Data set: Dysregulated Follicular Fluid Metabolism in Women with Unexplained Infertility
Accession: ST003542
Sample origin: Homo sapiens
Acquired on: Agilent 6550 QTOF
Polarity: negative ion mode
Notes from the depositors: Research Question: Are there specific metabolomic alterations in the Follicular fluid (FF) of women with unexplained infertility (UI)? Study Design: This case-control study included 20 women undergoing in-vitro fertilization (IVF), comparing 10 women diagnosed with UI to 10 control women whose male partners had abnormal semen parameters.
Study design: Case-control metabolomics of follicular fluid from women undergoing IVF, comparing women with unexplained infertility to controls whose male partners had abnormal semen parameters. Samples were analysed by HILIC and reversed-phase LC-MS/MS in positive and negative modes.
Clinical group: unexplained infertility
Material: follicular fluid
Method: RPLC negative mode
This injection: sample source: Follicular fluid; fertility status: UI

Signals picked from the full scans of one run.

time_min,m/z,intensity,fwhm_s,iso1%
5.22,155.909,9.8e2,41,-
5.22,361.000,9.2e2,22,-
5.22,173.840,7.3e2,8,-
5.22,224.997,7.1e2,28,-
5.22,301.117,3.5e2,14,-
5.24,198.953,3.0e3,108,-
5.24,376.993,1.1e3,18,-
5.24,434.007,1.1e3,24,-
5.24,338.994,1.1e3,25,-
5.24,298.989,1.0e3,17,-
5.24,214.995,8.9e2,13,-
5.24,406.997,8.3e2,40,-
5.24,517.005,5.5e2,15,-
5.24,493.053,3.5e2,9,-
5.24,189.015,3.2e2,9,-
5.26,230.986,1.4e3,44,-
5.26,354.995,1.2e3,16,-
5.26,372.995,9.4e2,34,-
5.26,294.979,9.0e2,17,-
5.26,198.998,8.6e2,46,-
5.26,430.997,8.0e2,15,-
5.26,426.997,7.9e2,8,-
5.26,169.012,5.6e2,15,-
5.26,209.832,4.2e2,7,-
5.26,283.152,3.8e2,10,-
5.27,155.864,2.8e3,292,-
5.27,295.002,7.0e2,7,-
5.27,211.002,5.5e2,9,-
5.27,409.078,4.3e2,7,-
5.29,385.163,2.4e3,55,-
5.29,110.907,9.3e2,139,-
5.29,312.906,5.4e2,24,-
5.29,199.951,5.1e2,25,-
5.29,256.765,4.7e2,22,-
5.29,314.122,4.1e2,20,-
5.33,304.983,2.0e3,36,-
5.33,272.993,1.1e3,22,-
5.33,270.983,8.8e2,12,-
5.33,222.999,8.5e2,37,-
5.33,317.175,7.4e2,16,-
5.33,490.963,7.1e2,19,-
5.33,352.091,6.1e2,5,-
5.33,171.833,4.8e2,49,-
5.34,278.986,1.3e3,39,-
5.34,302.985,1.1e3,20,-
5.34,317.002,1.0e3,11,-
5.34,220.847,9.6e2,64,-
5.34,469.009,9.4e2,7,-
5.34,531.288,7.0e2,12,-
5.34,115.075,7.0e2,9,-
5.34,303.006,6.7e2,10,-
5.34,209.004,6.6e2,24,-
5.34,348.887,5.8e2,50,-
5.34,212.893,5.5e2,26,-
5.34,200.996,5.3e2,47,-
5.34,175.838,5.3e2,14,-
5.34,294.146,4.8e2,7,-
5.34,541.009,4.0e2,8,-
5.36,334.986,9.7e2,20,-
5.36,439.001,9.0e2,9,-
5.36,202.991,6.8e2,10,-
5.36,257.003,6.3e2,15,-
5.36,132.990,6.2e2,35,-
5.36,506.999,6.2e2,10,-
5.36,134.069,5.6e2,5,-
5.36,128.034,5.4e2,37,-
5.36,436.007,4.6e2,27,-
5.36,254.939,4.5e2,12,-
5.36,431.168,4.4e2,5,-
5.36,523.032,4.4e2,12,-
5.36,557.009,4.3e2,18,-
5.38,434.998,9.3e2,9,-
5.38,456.998,7.3e2,7,-
5.38,525.111,5.5e2,19,-
5.38,210.932,5.0e2,37,-
5.38,565.014,4.5e2,14,-
5.38,408.902,4.2e2,10,-
5.38,183.008,3.9e2,9,-
5.39,184.876,1.4e3,152,-
5.39,322.994,1.3e3,28,-
5.39,414.998,1.2e3,28,-
5.39,216.986,1.1e3,9,-
5.39,451.001,1.0e3,11,-
5.39,283.000,1.0e3,38,-
5.39,268.990,1.0e3,7,-
5.39,411.000,9.2e2,15,-
5.39,451.036,7.3e2,9,-
5.39,141.868,7.3e2,15,-
5.41,423.137,2.9e3,27,-
5.41,228.989,1.4e3,70,-
5.41,353.000,1.2e3,16,-
5.41,291.005,1.1e3,12,-
5.41,381.184,7.9e2,18,-
5.41,188.996,6.0e2,17,-
5.41,241.143,5.8e2,32,-
5.41,262.782,5.7e2,20,-
5.41,365.106,4.8e2,4,-
5.41,133.886,4.7e2,67,-
5.43,330.983,1.8e3,37,-
5.43,346.993,1.3e3,34,-
